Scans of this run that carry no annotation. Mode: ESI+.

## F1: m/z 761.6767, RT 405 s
86.098 4
125.000 10
184.073 100
184.962 5
185.075 41
496.338 3
497.340 4
505.346 2
578.521 3
759.156 16

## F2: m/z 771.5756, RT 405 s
184.073 28
262.253 10
263.254 6
573.543 26
590.546 5
591.553 29
630.546 13
723.495 9
753.605 100
760.577 64

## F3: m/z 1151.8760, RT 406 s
184.073 12
723.485 12
724.519 6
760.582 91
761.585 70
762.597 5
782.570 100
783.547 12
783.580 39
786.600 7

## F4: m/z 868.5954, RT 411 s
184.073 9
683.592 12
727.568 6
810.602 100

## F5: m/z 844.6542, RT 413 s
184.073 12
659.596 4
703.563 17
786.599 100

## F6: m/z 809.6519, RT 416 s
146.983 1
184.074 23
604.539 1
625.517 1
626.522 5
749.505 1
750.508 8
791.645 1
809.645 100

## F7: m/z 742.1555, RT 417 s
184.077 6
264.269 7
559.518 6
561.549 6
562.570 15
601.524 100
627.540 67
683.507 50
724.612 28
725.513 7

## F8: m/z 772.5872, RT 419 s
184.074 28
339.293 5
382.441 9
574.555 5
592.567 63
603.536 5
610.574 100
629.538 33
630.543 18
631.546 97

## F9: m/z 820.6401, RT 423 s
184.073 44
506.359 3
633.578 8
634.585 11
635.587 37
679.566 100
761.576 6
761.616 3
762.596 41

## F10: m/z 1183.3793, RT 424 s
289.149 19
993.653 15
1050.711 17
1087.335 15
1120.367 56
1120.694 71
1123.725 17
1173.265 17
1178.056 22
1183.382 100

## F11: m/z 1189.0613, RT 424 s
614.323 8
1050.194 13
1120.370 15
1120.695 20
1173.278 7
1173.772 9
1178.057 7
1183.386 59
1183.717 100
1184.052 7

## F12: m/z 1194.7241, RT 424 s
831.027 6
902.471 6
1120.348 15
1120.702 22
1121.710 6
1177.702 8
1178.047 6
1183.388 65
1183.720 100
1189.396 19

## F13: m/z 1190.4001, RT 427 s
1121.695 28
1122.052 6
1174.777 6
1178.735 8
1179.030 8
1179.373 10
1184.413 10
1184.725 100
1185.072 34
1190.415 5

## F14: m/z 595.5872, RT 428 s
59.063 5
264.268 6
313.278 7
339.296 6
577.502 2
577.512 2
577.532 18
578.528 4
593.670 2
595.587 100

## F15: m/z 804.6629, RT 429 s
184.073 12
746.605 100

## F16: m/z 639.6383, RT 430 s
88.114 19
264.267 7
283.265 5
284.266 3
311.299 4
312.292 2
534.518 11
552.533 4
622.402 2
639.632 100

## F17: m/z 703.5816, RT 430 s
313.274 31
314.278 28
339.290 90
340.293 100
364.262 49
365.264 44
390.276 18
391.280 17
562.528 69
685.535 10

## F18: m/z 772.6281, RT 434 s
184.073 15
264.268 9
562.555 3
574.555 20
576.572 2
592.565 24
610.577 3
631.554 2
754.618 62
772.621 100

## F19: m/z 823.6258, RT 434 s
184.073 55
185.078 9
186.073 3
682.582 3
764.604 22
764.645 3
765.610 100
805.623 3

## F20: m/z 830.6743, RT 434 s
184.073 13
339.294 2
588.537 3
650.649 3
728.559 8
729.566 25
770.489 8
772.620 55
812.681 4
830.678 100

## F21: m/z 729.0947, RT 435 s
292.299 5
305.284 2
339.289 100
340.293 30
390.277 52
391.281 16
462.297 7
587.538 23
588.542 18
710.547 3

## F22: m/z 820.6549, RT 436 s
184.073 14
635.586 3
679.563 7
762.600 100

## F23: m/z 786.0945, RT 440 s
125.001 3
166.062 3
184.073 100
264.272 3
504.357 2
576.574 3
767.655 3
783.622 5
783.660 3

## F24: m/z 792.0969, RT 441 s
184.072 100
185.077 37
186.077 22
606.546 21
607.561 9
612.596 8
651.526 5
789.117 10
789.623 12
792.108 18

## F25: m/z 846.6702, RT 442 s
184.074 10
788.617 100
846.661 30

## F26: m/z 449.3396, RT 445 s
59.063 87
171.159 2
368.335 5
396.455 3
414.337 3
449.333 100

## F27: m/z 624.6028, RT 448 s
59.064 11
264.267 4
379.287 1
548.557 1
576.565 2
576.592 1
588.551 2
588.581 1
606.582 16
624.604 100

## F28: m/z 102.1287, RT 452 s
57.072 2
58.069 2
60.048 75
60.084 26
84.083 2
102.129 100

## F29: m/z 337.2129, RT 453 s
59.063 100
81.074 5
97.101 4
217.063 4
279.087 5
295.211 10
337.208 78

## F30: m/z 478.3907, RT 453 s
88.078 2
88.114 100
167.997 7
284.294 11
311.281 5
396.428 46
460.444 17
461.389 3
478.395 75

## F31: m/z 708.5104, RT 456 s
439.206 4
495.266 17
551.329 20
607.389 34
663.454 66
708.511 100

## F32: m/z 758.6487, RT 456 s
184.074 12
266.284 2
284.294 5
302.307 3
312.323 3
578.587 59
596.598 100
617.580 2
740.633 6
758.641 95

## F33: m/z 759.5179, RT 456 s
97.077 12
184.074 100
561.569 3
578.586 10
579.589 57
596.594 19
597.602 91
605.550 6
618.578 4
741.637 5

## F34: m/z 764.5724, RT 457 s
102.128 30
184.074 2
439.206 2
495.266 10
551.329 14
607.391 21
663.454 65
762.133 2
764.573 100

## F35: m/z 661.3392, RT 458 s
203.181 10
269.225 10
287.238 13
288.241 16
339.291 100
340.294 90
361.276 29
362.269 14
626.521 52
644.532 85

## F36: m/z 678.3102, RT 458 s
59.062 9
133.088 10
259.237 9
291.230 29
535.331 20
563.545 10
580.527 28
661.422 15
661.459 100
663.474 41

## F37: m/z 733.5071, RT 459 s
71.063 30
339.290 47
340.293 99
341.294 100
342.302 37
392.290 16
393.292 45
394.298 43
395.301 21
592.563 58

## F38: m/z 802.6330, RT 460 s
184.073 12
603.589 3
604.592 10
605.551 5
621.598 4
622.604 14
640.617 9
759.536 5
784.657 43
802.639 100

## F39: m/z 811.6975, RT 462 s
184.074 55
628.595 15
629.608 5
630.612 14
631.621 73
648.627 17
649.630 100
752.580 30
793.661 7
809.649 5

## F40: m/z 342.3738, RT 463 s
226.251 1
240.989 3
254.286 17
255.287 6
272.274 1
272.293 8
272.309 5
301.140 23
325.311 3
342.376 100

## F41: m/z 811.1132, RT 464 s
184.075 32
264.269 35
265.269 33
602.593 19
627.588 64
628.601 22
629.608 19
630.614 99
648.626 70
751.581 100

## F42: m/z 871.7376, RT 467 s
184.074 14
686.618 3
813.683 100
871.725 17

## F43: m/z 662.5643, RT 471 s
289.252 6
313.272 5
337.271 5
339.290 35
363.288 25
626.580 7
627.538 59
644.598 18
645.542 50
662.574 100

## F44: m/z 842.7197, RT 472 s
59.064 10
184.073 75
264.268 13
586.593 10
604.600 45
622.609 7
766.656 100
784.663 33

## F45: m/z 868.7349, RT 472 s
59.064 3
264.269 4
612.609 4
630.619 16
648.626 2
792.672 36
810.681 11
865.961 1
868.734 100

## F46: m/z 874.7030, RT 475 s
184.073 7
689.644 100
816.652 65

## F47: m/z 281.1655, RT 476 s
121.030 5
122.034 3
123.034 3
149.023 55
150.026 83
151.028 100
205.086 4
206.090 8
207.093 15
281.168 20

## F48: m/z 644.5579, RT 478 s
201.166 5
293.232 5
311.230 11
361.270 11
385.277 7
387.286 8
459.282 8
609.519 21
627.539 49
644.548 100

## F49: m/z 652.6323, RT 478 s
59.062 9
252.268 6
264.268 30
282.280 4
370.366 2
576.567 3
604.604 8
616.600 31
634.610 81
652.633 100

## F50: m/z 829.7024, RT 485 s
184.073 5
632.634 7
648.631 10
649.633 50
650.646 16
666.640 13
667.640 82
811.682 4
812.692 20
829.698 100

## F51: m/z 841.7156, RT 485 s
184.072 13
643.621 6
644.627 3
645.644 2
660.622 2
661.629 7
806.682 7
823.677 32
824.696 6
841.706 100

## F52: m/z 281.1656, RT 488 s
121.028 4
122.033 2
123.031 3
149.023 56
150.027 73
151.028 100
205.082 4
206.089 7
207.093 17
281.166 23

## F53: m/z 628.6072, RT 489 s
262.253 13
264.267 9
280.260 3
282.283 2
411.339 2
499.262 3
593.543 5
610.584 5
610.610 3
628.603 100

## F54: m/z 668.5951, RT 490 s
264.271 7
265.269 11
266.276 2
282.272 4
619.620 2
620.627 4
632.624 21
649.622 2
650.632 100
668.595 98

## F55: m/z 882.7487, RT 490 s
59.062 1
184.073 4
264.268 1
644.634 8
806.686 15
822.561 3
822.723 2
824.711 3
852.657 2
882.748 100

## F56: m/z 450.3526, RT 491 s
59.063 100
60.066 33
282.326 11
415.297 13
450.353 83

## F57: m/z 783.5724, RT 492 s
184.073 8
185.077 2
264.276 3
393.288 2
393.323 2
600.501 3
603.561 2
642.592 3
724.481 10
783.576 100

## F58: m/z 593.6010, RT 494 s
282.267 1
309.326 12
310.310 30
327.341 17
424.487 1
424.501 1
575.550 4
575.603 1
576.578 2
593.593 100

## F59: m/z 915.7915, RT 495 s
88.113 5
184.073 12
615.412 7
648.621 10
648.648 5
810.677 37
815.697 17
828.683 6
856.689 9
857.680 100

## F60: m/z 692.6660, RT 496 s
59.063 6
301.139 23
302.139 17
413.268 60
414.269 100
577.514 75
656.629 8
674.641 17
674.668 8
675.478 5

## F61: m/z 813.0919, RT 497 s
252.267 2
264.268 34
282.278 3
614.624 16
616.632 2
632.631 51
633.636 5
650.645 7
794.684 100
795.687 13

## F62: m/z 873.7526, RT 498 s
184.072 15
634.642 2
635.640 2
687.627 2
688.633 14
796.693 2
797.700 10
815.698 100
873.752 98

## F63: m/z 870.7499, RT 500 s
59.064 9
184.073 32
264.268 11
614.623 11
632.634 43
650.645 7
794.687 100
812.698 30
867.959 5

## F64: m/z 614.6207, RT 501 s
264.268 34
313.274 49
327.292 10
341.306 48
579.535 100
597.548 5
614.621 43

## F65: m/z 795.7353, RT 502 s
252.267 9
264.269 100
265.272 64
282.279 10
603.621 13
614.621 16
615.625 89
617.643 23
632.636 8
633.637 44

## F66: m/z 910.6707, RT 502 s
397.226 1
432.357 6
492.372 40
552.394 5
612.399 2
612.419 3
834.676 8
850.649 15
851.572 1
910.665 100

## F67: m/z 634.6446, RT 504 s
262.252 9
264.266 11
265.273 8
266.277 3
354.410 53
355.413 100
356.417 68
616.602 32
617.431 9
634.635 85

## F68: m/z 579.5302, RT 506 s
284.296 5
301.140 100
579.533 59

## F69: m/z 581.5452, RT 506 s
268.298 32
269.306 29
301.142 21
302.137 13
313.274 77
313.326 14
339.291 17
563.540 100
563.587 77
581.544 53

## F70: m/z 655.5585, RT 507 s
293.230 12
311.240 31
329.250 9
341.303 16
355.278 13
385.267 11
605.555 18
619.612 12
637.558 19
637.646 100

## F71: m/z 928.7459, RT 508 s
184.072 6
845.688 3
868.647 3
870.691 100
928.746 27

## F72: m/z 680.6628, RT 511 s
354.409 2
383.315 9
407.316 15
439.206 5
495.266 20
551.329 23
575.505 14
607.392 38
663.456 100
680.669 12

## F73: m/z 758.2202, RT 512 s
147.065 2
221.085 3
281.051 17
326.964 1
341.018 9
355.069 5
415.037 6
429.087 10
503.107 14
758.222 100

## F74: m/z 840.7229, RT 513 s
450.500 5
655.564 13
657.634 40
660.661 41
678.675 75
699.622 4
780.617 7
781.626 100
822.705 10
836.686 6

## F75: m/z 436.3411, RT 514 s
71.088 18
149.026 100
217.050 20
261.036 52
279.158 20
377.129 69
383.332 22
391.279 98
391.298 28
419.300 14

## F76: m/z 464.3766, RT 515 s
74.098 95
149.030 16
302.140 13
343.020 28
363.200 11
370.424 7
381.213 19
447.105 16
447.130 12
464.379 100

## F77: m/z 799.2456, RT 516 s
59.063 6
149.021 9
264.270 8
265.259 5
391.280 11
392.283 19
619.635 13
740.561 9
781.653 26
799.236 100

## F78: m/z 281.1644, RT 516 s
121.028 3
122.032 3
123.036 3
149.023 47
150.027 75
151.028 100
205.087 3
206.091 8
207.090 19
281.164 20

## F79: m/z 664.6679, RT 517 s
264.269 16
440.206 21
495.260 30
496.272 80
551.337 18
552.335 72
608.395 100
629.531 13
646.655 52
664.669 73

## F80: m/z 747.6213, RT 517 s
59.063 4
184.071 7
354.409 8
355.411 15
355.427 6
356.417 14
357.427 7
606.553 15
630.587 3
747.616 100

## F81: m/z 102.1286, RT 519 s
58.068 5
60.048 63
60.084 30
74.098 2
84.081 1
102.128 100

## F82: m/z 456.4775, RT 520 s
87.084 3
88.118 3
295.200 3
336.178 3
338.377 34
355.417 7
400.411 38
410.431 4
415.275 10
456.474 100

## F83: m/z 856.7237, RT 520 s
264.268 9
646.649 6
658.645 32
660.661 4
676.657 41
694.669 4
838.711 100
856.717 58

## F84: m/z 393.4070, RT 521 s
149.023 86
150.026 100
151.028 54
167.034 9
168.037 14
169.039 12
280.157 9
281.164 10
376.268 12
393.410 86

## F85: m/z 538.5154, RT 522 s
283.037 17
338.370 27
338.392 15
426.390 100
426.419 12
480.260 31
503.513 9
520.506 18
520.551 9
520.587 9

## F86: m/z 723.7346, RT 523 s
88.113 9
495.267 9
551.332 15
607.391 27
618.625 8
622.648 4
663.453 100
664.472 4
706.504 73
723.727 28

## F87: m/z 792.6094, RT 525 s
88.112 6
493.393 1
605.543 1
605.564 1
606.555 4
607.556 13
651.539 4
691.645 1
734.581 1
792.600 100

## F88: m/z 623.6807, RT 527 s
88.113 17
536.577 100
623.681 49

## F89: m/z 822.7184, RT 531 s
264.268 11
549.500 2
642.648 4
644.685 2
660.663 5
762.518 1
763.626 1
764.613 2
779.602 2
822.710 100

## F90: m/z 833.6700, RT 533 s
184.076 2
689.641 3
690.648 16
691.652 16
692.652 83
774.598 2
833.671 100

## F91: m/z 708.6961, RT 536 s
59.063 9
407.317 3
409.332 23
411.347 4
435.347 2
575.504 2
603.535 15
632.633 3
650.648 1
708.697 100

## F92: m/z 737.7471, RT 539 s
88.113 7
432.285 5
452.522 4
632.641 6
650.630 6
650.662 5
684.573 10
702.580 29
720.519 100
737.752 51

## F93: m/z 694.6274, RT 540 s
337.274 20
339.290 4
395.350 3
397.366 22
416.275 4
579.534 100
579.580 4
636.627 4
659.593 52
694.636 38

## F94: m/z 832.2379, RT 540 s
221.082 4
281.049 8
341.019 2
355.068 23
415.034 3
429.088 4
503.113 3
690.647 8
691.650 11
832.237 100

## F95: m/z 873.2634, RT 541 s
184.073 100
185.075 11
870.917 3
873.267 6

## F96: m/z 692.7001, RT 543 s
59.063 4
301.142 28
302.144 22
413.266 66
414.271 100
414.461 3
577.520 77
634.649 6
675.480 4
692.696 69

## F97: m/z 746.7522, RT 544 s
184.072 75
339.296 12
354.412 25
355.415 43
356.417 24
605.547 100
631.552 12
686.430 12
701.608 14
711.626 24

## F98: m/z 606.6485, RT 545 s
59.065 2
340.355 1
548.582 2
548.598 1
571.555 3
571.593 2
588.616 4
588.657 2
589.588 16
606.652 100

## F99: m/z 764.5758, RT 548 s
102.128 10
184.072 1
310.312 1
339.297 1
579.533 3
607.383 1
623.507 1
663.451 1
747.580 2
764.574 100

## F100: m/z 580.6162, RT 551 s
301.140 100
302.144 95
517.463 2
548.576 10
580.620 35

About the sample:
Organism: Mus musculus
Study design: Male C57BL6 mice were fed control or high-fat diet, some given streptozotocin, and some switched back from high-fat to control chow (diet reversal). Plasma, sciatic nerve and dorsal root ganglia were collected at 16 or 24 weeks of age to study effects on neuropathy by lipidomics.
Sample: treatment: high-fat diet plus streptozotocin; strain: C57BL/6; time: 24 weeks of age; material: dorsal root ganglia
Study: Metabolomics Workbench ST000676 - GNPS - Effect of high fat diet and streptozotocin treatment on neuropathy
